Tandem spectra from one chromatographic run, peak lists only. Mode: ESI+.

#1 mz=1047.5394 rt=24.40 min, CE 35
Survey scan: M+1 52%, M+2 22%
Major: [415.447]
Moderate: [397.400,541.359,577.206,721.148,884.201,885.263,904.519,979.849,1029.271]
Minor: [416.733,705.836,723.244,764.553,831.761,839.590,865.578,903.026]

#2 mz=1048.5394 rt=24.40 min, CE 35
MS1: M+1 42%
Major: [415.400,681.739,712.106,740.174,883.883,956.750,1030.558]
Moderate: [397.380,398.156,409.466,569.284,580.762,591.258,708.652,789.417,867.495,885.407,987.674]

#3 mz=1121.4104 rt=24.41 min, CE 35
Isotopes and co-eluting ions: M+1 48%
Major: [889.994,989.982]
Moderate: [778.058,789.036,877.912]
Minor: [566.796,677.943,704.429,749.240,765.917,770.022,860.202,879.101,915.144,919.155,951.215,1078.330,1089.268]

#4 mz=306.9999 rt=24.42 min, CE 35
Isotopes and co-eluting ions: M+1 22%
Major: [265.856]
Moderate: [261.143,262.991,288.176]
Minor: [130.140,243.131,244.170,247.025,259.955,262.065,264.006,275.280,277.123,277.898,279.075,280.004,288.977,292.134]

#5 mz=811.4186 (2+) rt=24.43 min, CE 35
Major: [736.589]
Moderate: [666.083,680.053,722.630,737.563,788.130,1164.608]
Minor: [681.016,789.039,793.233,794.014,801.989,1065.441,1066.527,1165.563,1166.610,1221.503,1222.560]

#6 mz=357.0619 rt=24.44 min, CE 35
Major: [339.079]
Moderate: [324.972,341.004]

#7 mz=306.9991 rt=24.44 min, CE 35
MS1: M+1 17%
Major: [265.855]
Moderate: [289.041]
Minor: [130.104,261.134,263.028,280.056,284.049,287.760,290.976]

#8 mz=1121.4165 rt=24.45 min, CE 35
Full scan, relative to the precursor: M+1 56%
Major: [990.006]
Moderate: [766.009,778.108,877.866,890.003]
Minor: [654.968,666.572,722.502,758.013,789.294,790.028,828.034,935.077,951.179,959.091,969.955,1089.335,1102.841]

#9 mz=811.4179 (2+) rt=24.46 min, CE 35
Major: [680.104,736.370,737.100]
Moderate: [666.012,722.691,788.113,788.983,793.688,1065.475,1164.567,1165.549,1221.570]
Minor: [667.058,681.034,801.794,994.459,1066.501,1222.651]

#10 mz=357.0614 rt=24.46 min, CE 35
Major: [339.064]
Moderate: [340.940]
Minor: [325.135]

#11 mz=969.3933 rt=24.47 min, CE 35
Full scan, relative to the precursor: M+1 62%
Major: [627.203,645.279,775.168,807.256,937.232]
Moderate: [474.779,595.195,720.939,757.253,789.163,817.704,832.939,918.802,933.246,936.403,947.541,950.611,955.201]

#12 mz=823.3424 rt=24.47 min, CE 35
Major: [538.180,661.302,790.671,791.298,804.660,805.411]
Moderate: [506.121,611.150,629.243,643.290,668.501,684.279,700.266,733.115,750.523,763.131,773.240,808.071]

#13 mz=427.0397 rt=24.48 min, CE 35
Major: [410.967]
Moderate: [278.156,382.844,395.180,408.302,409.104]
Minor: [265.220,369.115,381.272,398.895,412.223]

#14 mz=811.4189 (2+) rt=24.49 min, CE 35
Major: [680.098,736.573]
Moderate: [680.938,722.569,737.488,788.147,1164.507,1165.535]
Minor: [665.831,666.570,727.578,789.161,793.155,801.353,802.066,994.480,1065.517,1221.605]

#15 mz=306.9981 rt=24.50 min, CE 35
Major: [266.016]
Moderate: [262.988,265.258,278.987,289.049]
Minor: [130.107,222.990,260.121,261.119,269.751,279.991,283.852,288.116,298.188]

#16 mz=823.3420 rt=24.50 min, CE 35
Major: [538.215,790.925,805.215]
Moderate: [611.125,643.336,661.185,668.180,699.925]
Minor: [506.252,684.154,691.770,772.898,773.589,779.205,791.586,798.580,800.336,804.167]

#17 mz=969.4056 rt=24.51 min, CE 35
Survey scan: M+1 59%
Major: [627.286,645.093,902.920,937.120]
Moderate: [643.145,757.356,775.200,789.201,805.586,806.597,807.345,816.212,840.425,848.295,914.749,919.114,949.366,951.381]

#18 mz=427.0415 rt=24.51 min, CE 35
Major: [410.968]
Moderate: [278.160]
Minor: [265.132,329.915,381.278,382.330,383.035,385.420,395.093,397.145,408.148,409.025,409.904,412.092]

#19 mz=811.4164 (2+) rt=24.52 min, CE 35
Major: [736.611]
Moderate: [680.054,737.551,788.109,1164.496]
Minor: [665.836,666.542,680.959,722.394,723.142,727.694,789.034,793.220,801.655,1065.520,1165.523,1221.618,1222.557]

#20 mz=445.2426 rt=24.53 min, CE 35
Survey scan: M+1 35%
Major: [428.925]
Moderate: [427.094,430.098,436.446]
Minor: [227.115,248.979,258.762,308.207,317.163,341.030,348.311,355.412,399.135,403.497,404.216,409.783,417.201,418.139]

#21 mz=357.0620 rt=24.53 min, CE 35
Major: [339.091]
Moderate: [325.061,340.986]

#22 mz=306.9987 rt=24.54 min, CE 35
Major: [265.863]
Minor: [261.110]

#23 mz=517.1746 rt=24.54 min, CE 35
Major: [473.119]
Moderate: [431.214]
Minor: [413.081]

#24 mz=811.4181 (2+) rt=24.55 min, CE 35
Major: [736.580]
Moderate: [666.072,680.078,680.998,722.608,737.409,788.140,1164.574]
Minor: [308.196,667.094,789.022,793.171,794.020,801.779,1065.546,1165.567,1221.537,1222.561]

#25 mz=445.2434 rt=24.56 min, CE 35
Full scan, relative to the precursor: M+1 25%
Major: [428.960]
Moderate: [341.026,386.211,427.126,430.062]
Minor: [259.115,304.887,355.242,358.894,374.202,378.139,399.004,403.879,417.367,418.127,426.379,431.039,435.814]

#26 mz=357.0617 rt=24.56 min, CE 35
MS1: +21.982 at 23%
Major: [339.042]
Moderate: [325.098,340.976]

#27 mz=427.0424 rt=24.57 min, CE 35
Major: [410.945]
Minor: [265.124,278.130,383.220,395.178,408.192,409.096,411.977]

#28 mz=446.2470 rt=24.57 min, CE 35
Major: [429.477,430.088,431.184]
Moderate: [207.122,282.048,289.234,293.215,299.017,340.229,341.402,359.923,381.118,386.223,402.229,404.696,419.238,420.410,427.873]

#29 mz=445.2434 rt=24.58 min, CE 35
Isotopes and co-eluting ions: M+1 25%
Major: [429.028]
Moderate: [263.088,341.110,427.160]
Minor: [233.210,327.339,367.095,398.967,401.180,402.282,413.377,417.042,418.344,422.036,426.459,430.015,439.679,441.843]

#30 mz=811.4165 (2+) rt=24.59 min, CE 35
Major: [680.061,736.331,737.024]
Moderate: [665.865,666.618,681.103,722.634,788.126,793.171,801.696,1065.516,1164.557,1165.581,1221.507]
Minor: [727.728,738.001,789.008,1066.488]

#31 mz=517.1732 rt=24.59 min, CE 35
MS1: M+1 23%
Major: [473.100]
Moderate: [431.196]
Minor: [311.188,413.160]

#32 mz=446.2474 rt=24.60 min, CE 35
Major: [430.219]
Moderate: [219.904,263.078,357.367,389.234,399.795,402.471,403.344,404.786,413.137,413.965,415.009,418.683,423.722,427.994,429.327,431.026,431.951]

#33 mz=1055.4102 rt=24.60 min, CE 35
Major: [893.091]
Moderate: [486.204,608.397,634.362,649.527,728.950,826.993,861.436,872.249,894.558,900.783,925.581,969.315,995.470,996.842,1005.006,1023.362,1037.834]

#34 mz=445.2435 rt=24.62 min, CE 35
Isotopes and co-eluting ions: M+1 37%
Major: [428.947]
Moderate: [340.981,401.132,412.917,427.085,430.043]
Minor: [250.920,270.190,282.153,359.334,367.310,371.949,375.776,386.959,403.371,417.219,418.237,424.243]

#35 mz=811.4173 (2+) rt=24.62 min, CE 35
Major: [680.150,736.331,737.063]
Moderate: [666.072,681.025,722.602,788.127,793.143,801.783,1065.513,1164.558,1165.552]
Minor: [728.169,788.930,794.052,994.421,1221.573,1222.655]

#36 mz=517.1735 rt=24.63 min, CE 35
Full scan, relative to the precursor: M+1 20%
Major: [473.135]
Moderate: [431.191]
Minor: [311.158,412.973]

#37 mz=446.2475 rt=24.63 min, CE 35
Major: [430.043,431.048]
Moderate: [269.132,312.346,341.140,352.415,353.914,365.229,384.329,399.770,413.995,415.018,419.218,420.445,427.145,428.075,429.030,438.355]

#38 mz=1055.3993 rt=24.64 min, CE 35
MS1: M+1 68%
Major: [371.302,708.647,1009.481,1023.394]
Moderate: [492.395,679.422,682.039,725.326,757.242,803.615,863.105,893.537,947.098,951.557,968.877,993.283,1005.950,1037.488]

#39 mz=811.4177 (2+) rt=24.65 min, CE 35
Major: [680.069,736.558]
Moderate: [666.123,737.395,788.172,1164.552,1165.573]
Minor: [681.000,722.355,722.993,793.124,794.079,801.738,994.371,1065.462,1066.478,1221.532,1222.533]

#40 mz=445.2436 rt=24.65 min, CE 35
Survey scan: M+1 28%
Major: [428.928]
Moderate: [341.082,398.998,403.782,427.074,429.984,436.322]
Minor: [269.120,336.740,372.985,397.935,401.287,402.454,409.156,413.204,414.000,416.862,431.220]

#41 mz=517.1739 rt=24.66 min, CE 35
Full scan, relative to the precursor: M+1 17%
Major: [473.111]
Moderate: [431.153]
Minor: [311.194,413.213]

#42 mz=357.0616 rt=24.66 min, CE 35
Major: [339.035]
Moderate: [341.005]
Minor: [325.165]

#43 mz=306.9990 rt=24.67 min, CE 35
Major: [265.939]
Minor: [261.138]

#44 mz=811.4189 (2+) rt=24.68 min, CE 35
Major: [736.620]
Moderate: [666.067,680.047,722.622,737.565,787.871,788.708,1164.515,1165.540]
Minor: [681.049,727.810,793.622,801.699,994.484,1065.481,1066.481,1221.588,1222.579]

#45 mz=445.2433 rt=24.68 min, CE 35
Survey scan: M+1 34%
Major: [428.943]
Moderate: [340.948,371.276,385.203,401.107,418.098,427.047,430.153]
Minor: [218.120,277.178,359.225,384.106,397.183,409.389,417.044,425.264,426.301,431.045]

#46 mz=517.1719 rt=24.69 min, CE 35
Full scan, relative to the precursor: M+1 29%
Major: [473.103]
Moderate: [431.156]
Minor: [311.086,413.076]

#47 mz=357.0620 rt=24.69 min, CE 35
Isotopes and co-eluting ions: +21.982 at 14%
Major: [339.037]
Moderate: [325.125,340.968]

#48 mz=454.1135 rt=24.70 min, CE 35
Major: [219.158,348.089]
Moderate: [251.128,308.058,324.948]
Minor: [179.073,202.089,378.932,380.192]

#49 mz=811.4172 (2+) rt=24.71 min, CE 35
Major: [680.115,736.416,737.049]
Moderate: [665.810,666.526,681.031,722.421,723.359,787.815,788.667,793.201,801.824,1164.516,1165.550,1221.580]
Minor: [727.661,1065.543,1222.597]

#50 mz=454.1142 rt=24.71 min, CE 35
Major: [219.114,348.123]
Moderate: [251.059,308.175,324.890]
Minor: [179.143,202.149,379.002,380.041]

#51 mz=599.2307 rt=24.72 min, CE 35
Major: [432.843,580.345,580.984]
Moderate: [347.164,387.022,451.224,468.784,504.201,518.067,523.073,537.338,546.883,560.095,562.965,571.141,577.959,581.724,583.133]

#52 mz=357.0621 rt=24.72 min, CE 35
Major: [339.026]
Moderate: [325.041,340.974]

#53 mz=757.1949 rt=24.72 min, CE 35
Major: [287.067,559.219,595.328,739.287]
Moderate: [331.413,449.292,457.298,491.334,509.245,513.999,517.032,560.068,594.184,645.179,712.291,730.432,738.510,740.707]

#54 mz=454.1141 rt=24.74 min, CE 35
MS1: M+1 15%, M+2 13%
Major: [219.175,348.088]
Moderate: [251.146,308.109,324.882]
Minor: [179.067,202.017,378.965,380.093]

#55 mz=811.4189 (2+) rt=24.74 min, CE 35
Major: [736.589]
Moderate: [666.067,680.096,722.600,737.477,787.903,788.587,1164.559]
Minor: [680.961,728.096,793.287,794.154,801.690,1065.479,1066.487,1165.556,1221.563,1222.508]

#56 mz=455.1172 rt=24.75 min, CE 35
Major: [219.119,348.120]
Moderate: [220.127,308.059,324.942,325.921,349.203]
Minor: [179.100,202.085,251.095,309.188,379.029,380.056]

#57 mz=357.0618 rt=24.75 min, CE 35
Major: [339.038]
Moderate: [325.045,340.966]

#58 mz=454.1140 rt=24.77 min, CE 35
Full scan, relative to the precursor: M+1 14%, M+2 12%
Major: [219.131,348.091]
Moderate: [251.114,308.111,324.954]
Minor: [179.149,202.148,379.067,380.176]

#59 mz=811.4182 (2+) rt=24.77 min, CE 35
Major: [736.577]
Moderate: [665.985,680.063,681.100,737.507,788.179,1164.507]
Minor: [722.357,723.079,789.163,793.160,794.188,801.735,1065.509,1066.503,1165.533,1166.612,1221.578]

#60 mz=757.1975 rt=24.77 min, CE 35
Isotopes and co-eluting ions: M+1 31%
Major: [287.197,559.780,595.385]
Moderate: [309.215,329.157,413.334,431.305,448.873,473.245,513.353,544.762,560.591,592.254,653.064,676.084,691.138,697.196,739.306]

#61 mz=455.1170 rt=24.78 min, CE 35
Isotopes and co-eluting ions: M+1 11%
Major: [219.152]
Moderate: [220.101,324.971,326.038,348.131,349.206]
Minor: [179.131,202.036,203.155,251.056,252.075,308.032,309.041,379.084,380.020,381.079]

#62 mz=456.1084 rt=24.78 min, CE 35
Major: [219.138]
Moderate: [220.138,221.133,324.945,325.982,326.977,348.090,349.080,350.124,381.047]
Minor: [179.107,181.148,202.084,251.124,252.129,253.094,308.097,380.123]

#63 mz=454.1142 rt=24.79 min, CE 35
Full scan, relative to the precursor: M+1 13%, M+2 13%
Major: [219.116,348.070]
Moderate: [308.176,325.015]
Minor: [179.154,202.057,251.078,378.968,380.134]

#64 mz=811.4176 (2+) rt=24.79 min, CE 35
Major: [736.590]
Moderate: [679.836,680.576,737.508,788.163,1164.550]
Minor: [665.882,666.553,722.348,723.086,727.725,793.247,801.680,994.455,1065.447,1066.508,1165.559,1221.547]

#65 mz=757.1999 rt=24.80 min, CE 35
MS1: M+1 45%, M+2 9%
Major: [287.088,594.340]
Moderate: [309.104,329.077,448.999,513.728,554.834,559.660,564.963,585.530,613.988,658.113,675.933,713.223,723.574,735.216,738.319,739.285]

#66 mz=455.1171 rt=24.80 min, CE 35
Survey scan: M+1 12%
Major: [219.099]
Moderate: [220.062,251.053,324.944,325.922,348.063,349.177]
Minor: [179.070,202.030,203.124,252.028,308.062,309.142,378.981,380.020,381.154]

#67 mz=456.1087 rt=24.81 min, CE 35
Major: [219.121]
Moderate: [220.136,221.111,324.989,325.979,326.984,348.135,349.136,350.083]
Minor: [179.119,202.048,251.067,252.073,253.132,308.118,309.112,380.082,381.061]

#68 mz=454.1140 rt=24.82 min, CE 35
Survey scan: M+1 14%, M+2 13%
Major: [219.103,348.078]
Moderate: [251.108,308.047,324.942]
Minor: [179.035,202.065,378.926,380.104]

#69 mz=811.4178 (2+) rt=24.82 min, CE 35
Major: [736.572]
Moderate: [666.025,679.885,680.572,722.605,737.534,788.096,1164.567]
Minor: [308.222,788.995,793.669,801.757,1065.473,1066.480,1165.580,1166.593,1221.597,1222.491]

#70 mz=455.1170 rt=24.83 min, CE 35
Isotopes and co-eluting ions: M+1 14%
Major: [219.079,220.084,349.170]
Moderate: [179.136,324.940,326.008,348.096,380.034]
Minor: [180.085,202.061,203.120,251.059,252.131,308.055,309.085,379.033,381.183]

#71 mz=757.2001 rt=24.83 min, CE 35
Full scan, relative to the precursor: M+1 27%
Major: [559.112,594.700,703.179]
Moderate: [287.094,379.304,437.192,449.185,473.173,517.325,562.929,567.217,589.445,595.354,637.573,650.894,693.563,739.399,740.765]

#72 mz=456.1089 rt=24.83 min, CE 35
Major: [219.088]
Moderate: [220.122,221.137,324.952,325.975,326.984,348.079,349.084,350.141,380.018,381.041]
Minor: [179.098,202.094,251.141,253.119,308.043,310.136,382.087]

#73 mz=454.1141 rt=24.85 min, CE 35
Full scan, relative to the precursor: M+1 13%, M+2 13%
Major: [219.094,348.069]
Moderate: [251.137,324.967]
Minor: [179.075,202.013,308.059,378.999,380.041]

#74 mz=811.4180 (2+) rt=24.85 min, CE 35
Major: [736.566]
Moderate: [666.046,679.822,680.498,722.620,737.479,788.111,1164.542]
Minor: [727.772,789.035,793.196,794.102,801.999,994.384,1065.527,1066.482,1165.519,1221.544]

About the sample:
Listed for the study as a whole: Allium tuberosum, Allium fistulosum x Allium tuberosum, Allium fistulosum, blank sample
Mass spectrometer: LTQ-FT (Thermo Fisher Scientific)
Sample: organism: Allium fistulosum x Allium tuberosum; cultivar: Nakamidori; tissue: leaf
Dataset: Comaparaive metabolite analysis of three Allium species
